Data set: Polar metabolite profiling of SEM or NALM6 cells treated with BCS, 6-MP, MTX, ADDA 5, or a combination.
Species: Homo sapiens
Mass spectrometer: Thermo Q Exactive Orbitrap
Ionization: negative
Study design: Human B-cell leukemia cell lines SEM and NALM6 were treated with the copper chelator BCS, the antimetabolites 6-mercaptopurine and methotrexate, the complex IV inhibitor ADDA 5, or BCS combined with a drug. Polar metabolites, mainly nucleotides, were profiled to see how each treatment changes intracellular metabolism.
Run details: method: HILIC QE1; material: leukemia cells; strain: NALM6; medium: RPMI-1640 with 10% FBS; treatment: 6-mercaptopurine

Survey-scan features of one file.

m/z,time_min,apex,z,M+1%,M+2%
345.002,4.68,1.7e6,-,-,-
641.945,4.68,1.7e6,-,-,-
260.969,4.71,5.1e6,-,-,-
234.985,4.71,4.5e6,-,-,-
246.985,4.71,4.3e6,-,-,-
164.018,4.71,3.4e6,-,-,-
395.173,4.71,3.2e6,-,-,-
257.868,4.71,3.2e6,-,-,-
197.977,4.71,2.9e6,-,-,-
138.980,4.71,2.7e6,-,-,-
258.012,4.71,2.7e6,-,-,-
154.994,4.71,1.9e6,-,-,-
257.927,4.71,1.5e6,-,-,-
230.995,4.71,1.5e6,-,-,-
305.979,4.71,1.5e6,-,-,-
260.003,4.71,1.4e6,-,-,-
288.976,4.71,1.2e6,-,-,-
398.633,4.71,1.1e6,-,-,-
261.671,4.73,2.3e6,-,-,-
98.743,4.73,6.7e6,-,-,-
185.969,4.73,5.8e6,-,-,-
262.988,4.73,4.5e6,-,-,-
258.091,4.73,3.6e6,-,-,-
394.752,4.73,3.4e6,-,-,-
88.105,4.73,3.2e6,-,-,-
178.987,4.73,2.6e6,-,-,-
200.013,4.73,2.3e6,-,-,-
94.996,4.73,2.3e6,-,-,-
243.990,4.73,2.1e6,-,-,-
156.996,4.73,2.1e6,-,-,-
141.985,4.73,1.7e6,-,-,-
215.987,4.73,1.4e6,-,-,-
221.982,4.73,1.4e6,-,-,-
176.018,4.73,1.4e6,-,-,-
230.003,4.73,1.3e6,-,-,-
105.021,4.73,1.1e6,-,-,-
244.008,4.73,1.0e6,-,-,-
233.977,4.76,3.2e6,-,-,-
241.974,4.76,2.1e6,-,-,-
257.956,4.76,1.7e6,-,-,-
173.026,4.76,1.4e6,-,-,-
258.032,4.76,1.1e6,-,-,-
333.043,4.78,5.5e6,-,-,-
258.016,4.78,1.2e6,-,-,-
395.180,4.78,1.2e6,-,-,-
395.061,4.78,6.1e5,-,-,-
395.030,4.78,5.6e5,-,-,-
436.046,4.79,6.8e6,1,25,-
197.481,4.79,4.7e6,-,-,-
78.906,4.79,4.1e6,-,-,-
207.983,4.79,3.7e6,-,-,-
192.979,4.79,2.9e6,-,-,-
176.984,4.79,2.6e6,-,-,-
189.979,4.79,2.4e6,-,-,-
218.990,4.79,2.2e6,-,-,-
140.990,4.79,2.0e6,-,-,-
257.935,4.79,1.6e6,-,-,-
262.983,4.79,1.5e6,-,-,-
218.974,4.79,1.5e6,-,-,-
259.964,4.79,1.4e6,-,-,-
198.015,4.79,1.3e6,-,-,-
111.986,4.79,1.3e6,-,-,-
230.009,4.79,1.1e6,-,-,-
283.987,4.79,9.5e5,-,-,-
126.968,4.79,9.3e5,-,-,-
382.965,4.81,2.6e6,-,-,-
364.062,4.81,2.0e6,-,-,-
395.933,4.81,8.1e5,-,-,-
345.002,4.81,7.1e5,-,-,-
257.960,4.81,5.7e6,-,-,-
167.005,4.81,5.7e6,-,-,-
229.959,4.81,4.9e6,-,-,-
272.003,4.81,4.0e6,-,-,-
126.986,4.81,3.3e6,-,-,-
413.084,4.81,2.7e6,-,-,-
257.874,4.81,2.4e6,-,-,-
214.995,4.81,2.3e6,-,-,-
98.991,4.81,2.0e6,-,-,-
259.018,4.81,1.7e6,-,-,-
219.982,4.81,1.7e6,-,-,-
183.995,4.81,1.7e6,-,-,-
334.047,4.81,1.4e6,-,-,-
138.969,4.81,1.3e6,-,-,-
258.025,4.81,1.3e6,-,-,-
182.987,4.81,1.1e6,-,-,-
171.996,4.81,9.5e5,-,-,-
339.084,4.81,5.5e5,-,-,-
290.991,4.83,2.4e6,-,-,-
410.960,4.83,1.8e6,-,-,-
154.996,4.84,4.1e6,-,-,-
153.991,4.84,3.3e6,-,-,-
156.001,4.84,2.0e6,-,-,-
94.981,4.84,1.9e6,-,-,-
261.990,4.84,1.6e6,-,-,-
99.009,4.84,1.4e6,-,-,-
259.998,4.84,1.3e6,-,-,-
135.056,4.84,1.1e6,-,-,-
394.900,4.84,1.0e6,-,-,-
108.022,4.84,9.8e5,-,-,-
322.981,4.84,8.5e5,-,-,-
